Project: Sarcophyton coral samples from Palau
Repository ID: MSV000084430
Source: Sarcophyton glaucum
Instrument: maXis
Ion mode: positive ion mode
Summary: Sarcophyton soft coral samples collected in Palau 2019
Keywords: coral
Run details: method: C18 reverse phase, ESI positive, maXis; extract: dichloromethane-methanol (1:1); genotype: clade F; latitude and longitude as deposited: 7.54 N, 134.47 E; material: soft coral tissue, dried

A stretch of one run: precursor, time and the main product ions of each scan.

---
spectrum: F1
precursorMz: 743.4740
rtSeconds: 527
MZ: [743.472,185.055,184.052]
i: [253,43,1000]

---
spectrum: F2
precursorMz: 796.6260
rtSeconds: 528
MZ: [796.625,185.055,184.052,132.075,104.076]
i: [77,64,1000,37,82]

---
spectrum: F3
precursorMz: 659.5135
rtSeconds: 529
MZ: [657.437,656.429,538.525,536.498,535.488,534.486,518.486,517.478,516.475,499.461,498.465,487.468,486.460,429.220,357.193,355.177,351.295,350.298,341.200,325.201,297.250,297.170,296.243,292.255,280.246,278.233,263.241,262.239,245.211,133.075,119.056]
i: [203,32,37,124,377,1000,111,271,794,44,89,40,82,43,52,70,32,54,122,44,64,32,182,44,39,58,183,808,35,30,39]

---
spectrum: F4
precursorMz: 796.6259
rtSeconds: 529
MZ: [796.625,185.055,184.052,104.076]
i: [71,56,1000,57]

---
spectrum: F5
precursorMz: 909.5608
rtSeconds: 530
MZ: [909.560,748.512,747.507,660.363,659.364,654.313,653.317,313.262]
i: [1000,6,13,19,53,9,26,9]

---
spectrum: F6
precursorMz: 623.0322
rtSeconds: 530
MZ: [623.032,558.016,541.002,540.004,477.986,475.990,457.979,455.983,415.966,413.971,393.963,373.955,353.948,351.952,331.942,289.931]
i: [1000,263,94,772,287,140,52,135,102,99,163,43,41,57,85,63]

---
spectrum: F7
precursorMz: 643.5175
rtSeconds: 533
MZ: [625.506,520.499,519.494,518.490,502.488,501.483,500.479,334.301,281.253,280.250,263.242,262.238,245.210]
i: [44,79,367,1000,73,326,909,42,45,210,123,600,38]

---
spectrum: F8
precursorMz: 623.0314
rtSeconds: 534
MZ: [623.031,558.015,541.006,540.004,478.987,477.984,475.987,457.977,455.982,415.967,413.969,393.963,353.945,351.951,331.942,329.947,290.914,289.930,287.935]
i: [1000,283,94,863,51,281,189,64,142,105,93,184,41,62,86,36,41,51,38]

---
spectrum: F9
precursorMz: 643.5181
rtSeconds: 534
MZ: [625.507,520.498,519.494,518.490,502.487,501.483,500.479,334.300,281.253,280.250,263.241,262.238,256.248,245.211,119.058]
i: [48,76,391,1000,73,373,986,49,64,260,147,703,37,39,34]

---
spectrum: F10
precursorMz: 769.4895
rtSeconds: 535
MZ: [769.489,626.521,625.518,518.276,517.274,494.277,493.275,339.279,185.055,184.052]
i: [1000,73,124,38,133,32,124,25,29,568]

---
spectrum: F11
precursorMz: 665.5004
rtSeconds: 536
MZ: [665.500,560.496,559.488,558.484,542.482,541.476,540.473,539.519,538.518,500.477,389.126,357.100,329.103,300.279,147.988,129.976]
i: [972,87,324,1000,70,372,860,98,260,33,49,60,71,64,871,186]

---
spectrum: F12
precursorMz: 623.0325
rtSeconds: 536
MZ: [623.031,558.015,541.007,540.004,500.480,478.986,477.985,475.989,457.978,455.982,415.967,413.971,393.964,353.946,351.950,331.942,290.913,289.932,262.238]
i: [1000,266,91,839,47,37,333,170,42,160,135,115,188,38,61,96,49,41,118]

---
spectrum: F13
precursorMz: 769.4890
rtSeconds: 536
MZ: [769.489,626.525,625.519,339.279,321.304,185.055,184.052]
i: [135,116,191,51,35,52,1000]

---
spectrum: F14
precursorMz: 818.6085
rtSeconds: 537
MZ: [818.608,816.604,800.599,799.594,798.590,763.511,761.537,760.538,759.534,636.543,635.537,613.553,184.052,146.956,132.075,104.077,86.063]
i: [411,1000,40,160,338,37,41,210,406,64,114,51,192,123,62,175,33]

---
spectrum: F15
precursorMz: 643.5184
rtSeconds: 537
MZ: [625.507,520.498,519.494,518.490,502.487,501.483,500.480,334.300,281.253,280.250,263.241,262.238,256.248,245.210,119.057,95.054]
i: [41,66,351,954,67,390,1000,47,50,268,151,712,41,38,31,33]

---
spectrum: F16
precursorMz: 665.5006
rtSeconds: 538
MZ: [665.501,560.493,559.488,558.485,542.480,541.476,540.473,539.517,538.517,500.477,300.277,262.240,148.992,147.988,129.975]
i: [983,59,454,1000,79,346,862,74,240,42,80,39,40,893,157]

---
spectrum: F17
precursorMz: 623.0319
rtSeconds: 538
MZ: [623.032,558.014,541.005,540.003,500.482,477.986,475.990,457.984,455.982,415.967,413.972,395.958,393.963,351.950,331.941,289.930,262.238,207.156]
i: [1000,237,76,797,55,308,130,36,117,80,114,36,156,55,84,51,153,34]

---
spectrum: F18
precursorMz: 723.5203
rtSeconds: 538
MZ: [723.519,721.575,721.483,720.577,720.478,719.468,689.414,662.519,661.514,659.542,658.543,587.523,586.526,585.519,519.493,518.499,501.484,500.480,491.256,470.275,469.274,449.228,408.292,364.250,313.261,262.231,203.157,196.054,185.055,184.053,175.052,149.107,123.089,105.040,104.076,95.054]
i: [1000,49,163,67,404,31,27,18,62,23,73,22,20,96,36,53,51,110,19,68,35,23,19,20,39,26,20,22,102,514,52,18,18,23,23,24]

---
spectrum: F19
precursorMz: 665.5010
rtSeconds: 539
MZ: [665.500,560.492,559.487,558.484,542.480,541.477,540.473,539.519,538.517,300.276,282.266,147.989,129.976]
i: [1000,65,336,968,56,407,903,70,258,53,30,843,190]

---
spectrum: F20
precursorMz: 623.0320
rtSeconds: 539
MZ: [623.032,558.014,541.007,540.004,500.479,478.985,477.986,475.988,457.981,455.983,415.967,413.972,393.963,351.951,331.942,289.930,269.923,262.237,207.155,165.141]
i: [1000,286,117,856,50,46,345,171,45,150,94,80,191,56,87,72,38,160,60,44]

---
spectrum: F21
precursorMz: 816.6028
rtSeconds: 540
MZ: [816.603,814.617,800.599,799.597,798.593,761.536,760.537,759.532,758.527,757.513,687.481,636.542,635.540,614.561,613.556,472.359,361.270,184.052,178.087,146.957,132.075,104.076,86.063]
i: [1000,27,33,161,278,25,170,403,18,23,17,43,108,26,43,21,12,194,21,108,78,154,35]

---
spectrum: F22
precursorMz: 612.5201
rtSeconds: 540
MZ: [612.519,610.504,610.433,609.428,359.209,356.268,333.195,327.328,325.202,323.185,310.303,301.167,298.196,297.193,296.178,295.177,282.268,258.235,257.231,239.222,195.154,193.138,177.142,175.127,165.140,157.025,149.107,144.076,135.089,111.087,109.071,97.070,95.054,85.997,85.066,84.995]
i: [1000,212,18,27,13,11,20,10,18,19,13,18,50,257,12,60,15,11,40,44,59,30,53,12,11,12,12,54,23,15,15,21,31,14,10,183]

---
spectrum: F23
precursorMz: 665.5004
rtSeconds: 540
MZ: [665.500,560.492,559.488,558.484,542.477,541.477,540.473,539.525,538.518,500.479,300.278,147.988,129.975,101.942]
i: [943,63,420,963,74,342,910,100,254,34,76,1000,179,38]

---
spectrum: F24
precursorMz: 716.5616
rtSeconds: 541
MZ: [716.559,713.479,534.487,517.480,516.474,280.249,263.242,262.238,250.237,185.056,184.052]
i: [57,37,70,38,109,57,93,463,37,63,1000]

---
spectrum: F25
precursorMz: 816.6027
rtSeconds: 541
MZ: [816.604,814.628,800.599,799.595,798.592,761.543,760.536,759.532,758.514,757.519,687.483,636.544,635.537,614.558,613.560,184.052,178.086,146.957,132.075,104.076,86.063,85.068]
i: [1000,30,63,177,306,43,196,459,23,32,18,49,152,31,78,221,21,117,89,172,38,19]

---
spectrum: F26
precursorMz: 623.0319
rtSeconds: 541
MZ: [623.032,558.014,541.008,540.004,477.984,475.989,457.977,455.981,415.965,413.969,393.963,373.954,353.946,351.951,331.943,291.925,289.930,274.918,262.238,207.155,165.140]
i: [1000,227,91,821,295,166,52,136,102,96,169,36,36,79,80,36,36,35,101,43,62]

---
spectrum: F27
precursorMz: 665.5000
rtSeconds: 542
MZ: [665.500,560.492,559.488,558.484,542.477,541.476,540.473,539.519,538.517,500.481,300.278,147.988,129.976]
i: [977,78,428,964,69,372,1000,119,263,31,65,898,180]

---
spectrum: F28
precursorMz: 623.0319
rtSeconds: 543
MZ: [623.032,558.016,541.006,540.004,478.988,477.985,475.988,457.981,455.982,415.965,413.969,393.961,351.949,331.944,289.928,262.237,207.154,165.141]
i: [1000,245,78,785,37,220,145,43,143,96,93,172,47,92,45,96,44,50]

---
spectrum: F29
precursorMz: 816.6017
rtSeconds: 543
MZ: [816.602,814.594,800.596,799.597,798.594,761.538,760.537,759.532,758.521,757.520,687.482,636.544,635.538,633.525,614.561,613.552,184.052,178.084,146.957,132.075,104.076,86.063]
i: [1000,56,52,154,273,43,225,521,26,39,24,56,192,16,39,73,186,23,156,92,168,61]

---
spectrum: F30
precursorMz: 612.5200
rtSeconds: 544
MZ: [612.519,610.502,609.414,475.375,359.212,357.271,356.270,333.195,307.301,301.171,298.197,297.193,295.179,275.244,257.233,239.219,213.166,196.157,195.154,178.146,177.142,165.067,163.052,153.140,151.125,144.076,135.091,123.089,121.073,111.086,109.071,97.070,95.055,85.068,84.995,81.037]
i: [1000,64,15,10,10,11,19,27,10,11,61,218,12,11,45,47,10,9,58,10,56,15,13,10,10,43,10,12,20,16,13,12,18,9,184,10]

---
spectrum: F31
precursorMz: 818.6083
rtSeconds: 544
MZ: [818.609,816.603,800.604,799.594,798.591,761.544,760.537,759.534,757.520,636.543,635.538,614.556,613.555,184.052,146.956,132.075,104.076,86.063]
i: [461,1000,38,145,268,58,260,467,39,76,138,44,65,186,148,105,178,38]

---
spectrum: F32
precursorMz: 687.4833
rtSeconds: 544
MZ: [687.484,685.563,685.515,685.438,684.607,684.449,629.468,628.458,627.460,626.501,626.428,625.438,624.492,579.523,566.551,561.535,560.544,542.534,518.485,500.480,438.304,432.245,431.234,430.236,399.319,385.224,373.228,372.218,371.208,184.055,169.972,159.096,151.958,147.988,131.056,101.041]
i: [1000,15,14,26,16,16,14,27,96,9,13,11,20,8,12,9,8,9,12,18,14,25,67,9,8,14,13,23,77,17,77,8,15,13,8,9]

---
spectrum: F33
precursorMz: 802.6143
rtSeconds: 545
MZ: [802.615,800.608,185.055,184.052,132.075,104.076]
i: [142,1000,62,222,72,163]

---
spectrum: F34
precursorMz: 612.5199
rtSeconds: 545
MZ: [612.519,610.505,609.416,359.211,356.270,355.177,353.162,333.193,309.231,301.168,298.196,297.193,295.175,275.245,257.232,239.221,195.153,177.142,165.066,153.140,147.092,144.077,139.085,125.070,123.090,121.073,111.087,111.052,109.071,107.055,97.069,95.053,85.999,84.995,83.052,81.036]
i: [1000,38,13,14,26,9,10,20,21,18,49,237,13,10,32,43,64,57,10,9,9,48,9,16,10,18,9,9,22,11,27,17,14,184,11,11]

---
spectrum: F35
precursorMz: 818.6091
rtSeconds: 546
MZ: [818.608,816.603,815.600,800.597,799.596,798.591,761.538,760.537,759.532,757.519,636.541,635.536,614.555,613.556,184.052,146.956,132.075,104.076,86.062]
i: [500,1000,48,44,140,283,75,280,464,36,82,157,33,57,193,157,93,185,50]

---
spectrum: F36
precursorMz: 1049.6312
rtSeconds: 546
MZ: [1049.634,1047.805,819.609,818.609,761.540,759.547,746.492,745.491,699.445,697.469,688.483,687.481,680.480,674.445,666.490,665.495,662.203,644.210,643.208,627.441,518.483,422.196,363.164,312.270,307.984,184.053,145.079]
i: [1000,34,53,77,26,39,71,111,28,28,29,66,43,27,36,35,27,39,86,27,83,27,25,25,25,102,37]

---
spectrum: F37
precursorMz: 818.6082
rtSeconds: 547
MZ: [818.608,816.602,815.591,800.597,799.593,798.592,761.542,760.537,759.533,757.520,636.539,635.538,613.556,184.052,146.956,132.074,104.076,86.063]
i: [506,1000,70,32,153,278,85,257,452,38,69,141,78,265,136,96,193,43]

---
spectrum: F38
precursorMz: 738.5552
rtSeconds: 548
MZ: [736.516,720.539,679.469,613.554,559.490,558.486,542.489,541.479,540.475,523.466,522.465,510.464,494.469,435.281,434.270,394.323,377.316,376.311,362.297,361.264,310.236,309.230,293.272,285.204,281.252,280.249,278.232,261.226,260.222,243.194,231.195,184.052,159.093,123.089,109.071,95.054]
i: [104,134,176,155,313,513,103,230,463,146,367,195,213,92,181,206,150,474,148,397,118,557,100,253,248,797,354,238,1000,433,191,837,101,110,110,143]

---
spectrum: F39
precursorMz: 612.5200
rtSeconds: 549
MZ: [612.519,610.501,357.274,357.195,356.272,355.182,339.179,334.196,333.194,325.204,301.165,298.197,297.193,282.265,275.244,258.236,257.231,240.221,239.221,203.084,196.156,195.153,178.144,177.142,165.068,144.076,135.090,111.050,109.070,107.056,97.069,95.054,86.000,84.995,83.050,81.034]
i: [1000,15,9,10,30,11,10,11,43,9,11,53,240,8,10,12,33,10,35,11,9,86,11,55,15,43,11,9,21,11,19,17,9,154,9,10]

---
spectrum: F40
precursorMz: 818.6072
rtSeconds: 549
MZ: [818.605,816.602,815.592,800.602,799.594,798.593,761.536,760.537,759.533,757.511,636.543,635.538,614.557,613.555,184.052,146.956,132.075,104.076,86.063]
i: [519,1000,108,35,165,276,75,334,603,41,72,165,42,70,389,165,126,208,54]
